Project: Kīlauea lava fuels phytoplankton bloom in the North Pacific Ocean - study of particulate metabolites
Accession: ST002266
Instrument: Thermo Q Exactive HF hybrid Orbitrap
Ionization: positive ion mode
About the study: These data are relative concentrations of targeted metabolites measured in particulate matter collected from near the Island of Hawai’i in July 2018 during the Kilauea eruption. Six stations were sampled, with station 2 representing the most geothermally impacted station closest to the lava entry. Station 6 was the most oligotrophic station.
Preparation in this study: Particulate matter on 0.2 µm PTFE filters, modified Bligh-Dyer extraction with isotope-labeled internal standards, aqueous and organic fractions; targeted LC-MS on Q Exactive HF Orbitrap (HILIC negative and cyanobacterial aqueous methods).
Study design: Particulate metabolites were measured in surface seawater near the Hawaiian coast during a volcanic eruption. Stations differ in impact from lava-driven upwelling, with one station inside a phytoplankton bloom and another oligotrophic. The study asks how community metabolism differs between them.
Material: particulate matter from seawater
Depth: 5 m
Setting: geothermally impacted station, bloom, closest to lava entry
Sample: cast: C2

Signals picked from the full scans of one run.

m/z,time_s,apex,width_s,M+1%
347.164,344,1.2e5,3,-
222.149,344,5.6e4,2,-
399.739,344,4.4e4,2,-
188.563,344,2.0e5,4,-
408.252,344,9.6e4,2,42
157.086,344,4.4e4,6,-
111.021,345,4.4e5,1,-
156.991,346,2.2e5,4,-
292.723,346,1.2e5,5,40
584.439,346,9.0e4,2,25
570.423,347,5.0e4,2,-
285.715,347,4.6e4,2,-
188.563,347,1.5e5,2,-
245.139,347,5.2e4,2,-
99.014,347,4.6e4,5,-
398.302,347,4.1e4,3,-
123.046,348,1.2e5,8,-
111.538,348,4.4e4,10,-
156.991,349,2.3e5,2,-
94.546,349,1.3e5,9,-
348.773,349,1.3e5,3,43
111.522,349,5.1e4,13,-
293.224,349,4.1e4,2,-
95.050,349,5.8e5,5,-
188.563,349,2.3e5,4,-
519.267,350,4.6e4,3,-
167.548,350,8.8e4,13,-
299.220,350,5.9e4,3,-
666.841,351,5.7e4,3,57
222.599,351,5.6e4,9,-
368.228,351,5.2e4,3,-
421.751,351,4.3e4,2,-
157.086,351,4.1e4,3,-
111.021,351,5.4e5,3,-
222.601,351,5.1e4,5,-
373.183,351,4.9e4,2,-
274.090,351,4.6e4,16,-
156.991,351,2.2e5,2,-
430.265,351,7.2e4,2,43
242.175,351,4.2e4,2,-
95.050,352,5.9e5,2,-
218.211,352,6.3e4,51,-
350.254,352,4.4e4,3,-
550.397,352,5.3e4,2,-
275.702,352,4.5e4,2,-
157.086,353,4.1e4,2,-
207.143,353,6.6e4,3,-
111.522,353,5.5e4,2,-
213.149,353,4.8e4,4,-
123.046,354,9.6e4,3,-
156.991,355,2.3e5,6,-
102.028,355,6.7e4,14,-
245.138,355,5.1e4,2,-
111.021,356,5.5e5,4,-
335.249,356,4.3e4,2,-
94.546,356,1.2e5,5,-
714.346,357,5.3e4,2,-
348.773,357,1.5e5,2,44
357.262,357,9.9e4,2,43
452.278,357,7.2e4,2,35
362.254,357,4.2e4,3,-
442.259,358,9.1e4,3,-
111.522,359,4.5e4,6,-
410.301,359,4.9e4,2,-
95.050,359,4.9e5,2,-
149.023,359,2.8e5,5,-
453.344,359,8.2e4,3,-
545.800,360,7.1e5,3,59
111.021,360,5.1e5,3,-
426.296,360,8.8e4,4,22
222.599,360,5.8e4,8,-
94.546,361,1.4e5,9,-
111.021,362,5.1e5,2,-
188.563,362,2.0e5,6,-
111.522,362,6.0e4,4,-
190.979,362,4.5e4,118,-
486.318,362,5.8e4,2,-
156.991,362,2.3e5,7,-
412.317,362,2.1e5,3,24
480.284,362,4.5e4,3,71
358.165,363,1.4e5,3,22
306.246,363,5.6e4,2,-
277.165,363,7.2e4,3,-
322.223,363,5.4e4,3,-
530.318,363,4.0e4,2,-
259.154,364,1.6e5,3,-
144.043,364,1.2e5,317,-
299.147,364,1.0e5,3,-
264.117,364,8.8e4,3,-
294.191,364,5.6e4,3,-
111.021,364,5.4e5,3,-
207.124,364,1.6e5,3,-
299.713,364,1.3e5,2,34
598.418,364,1.3e5,3,32
120.024,364,2.0e5,42,-
188.564,365,1.9e5,9,-
304.158,365,1.3e5,3,-
149.023,366,2.7e5,8,-
439.328,366,1.0e5,2,-
340.190,366,7.4e4,2,-
367.705,366,6.6e4,3,-
411.297,366,5.9e4,3,51
412.254,366,1.0e5,2,-
368.207,366,5.3e4,2,-
156.991,366,2.1e5,4,-
94.546,366,1.1e5,4,-
710.518,367,1.1e5,2,37
111.522,367,5.6e4,10,-
291.715,367,5.3e4,3,-
102.028,367,5.2e4,5,-
374.736,367,5.2e4,2,53
366.754,367,9.3e4,3,-
378.292,367,5.5e4,2,-
861.521,367,5.3e4,2,-
615.397,367,4.6e4,2,-
111.021,368,5.0e5,4,-
582.423,368,4.2e4,5,42
103.034,368,4.4e4,4,-
486.318,369,9.9e4,3,30
531.773,369,6.2e4,2,-
94.546,369,1.2e5,5,-
405.315,370,5.6e4,3,61
610.418,370,4.5e4,2,-
291.199,370,5.2e4,2,-
342.257,371,1.1e5,3,33
612.270,371,4.4e4,2,-
111.021,371,5.2e5,6,-
349.265,371,1.8e5,3,51
704.847,371,5.7e4,3,86
697.523,371,5.0e4,3,-
188.563,372,1.7e5,4,-
348.257,372,8.4e4,3,36
197.020,372,4.2e4,5,-
355.763,373,1.6e5,3,47
102.041,373,6.9e4,46,-
340.190,373,6.7e4,2,-
222.601,373,5.6e4,8,-
236.165,374,2.0e5,4,15
349.247,374,5.5e4,4,-
95.050,374,4.1e5,6,-
156.991,375,2.3e5,4,-
571.371,375,5.1e4,2,-
299.712,376,2.2e5,3,31
188.563,376,1.9e5,2,-
697.523,376,1.5e5,3,39
349.265,376,8.6e5,2,39
598.418,376,2.0e5,2,33
380.192,376,1.6e5,3,21
332.244,376,8.9e4,2,47
408.223,376,7.4e4,3,-
385.147,376,4.2e4,3,-
156.991,377,2.3e5,1,-
426.296,377,1.9e5,3,22
363.165,377,8.6e4,2,-
222.599,377,5.2e4,2,-
111.021,377,4.8e5,2,-
94.546,377,1.3e5,3,-
456.280,378,1.1e5,2,21
201.146,378,6.8e4,56,-
188.563,378,1.5e5,1,-
111.522,378,5.1e4,12,-
95.050,378,3.8e5,3,-
123.046,378,1.5e5,20,-
566.428,378,8.0e4,2,-
693.869,379,1.1e5,4,82
361.197,379,6.7e4,3,-
203.128,379,6.6e4,3,-
162.068,379,5.5e4,2,-
323.128,379,5.4e4,3,-
185.117,379,4.5e4,5,-
282.101,379,4.1e4,2,-
178.099,380,5.8e4,3,-
111.021,380,5.3e5,6,-
360.191,380,5.8e4,2,-
95.050,381,3.8e5,2,-
467.839,381,5.2e4,4,-
499.349,381,4.9e4,2,-
303.180,381,1.1e5,3,-
366.249,381,6.4e4,2,-
343.173,382,2.4e5,3,-
156.991,382,2.2e5,2,-
338.217,382,2.0e5,2,18
321.191,382,9.8e4,3,-
398.799,382,6.3e4,2,-
170.154,382,1.0e5,2,-
238.141,382,4.9e4,3,-
198.149,382,4.9e5,3,10
95.050,382,4.2e5,2,-
216.159,382,3.0e5,3,11
441.344,382,7.6e4,3,-
152.143,382,6.3e4,3,-
209.077,382,5.9e4,18,-
697.318,382,4.5e4,2,-
261.217,383,6.4e4,3,-
296.141,383,5.1e4,3,-
188.563,383,2.1e5,6,-
94.546,383,1.5e5,3,-
111.021,384,4.9e5,3,-
257.186,384,4.3e4,2,-
156.991,384,2.1e5,4,-
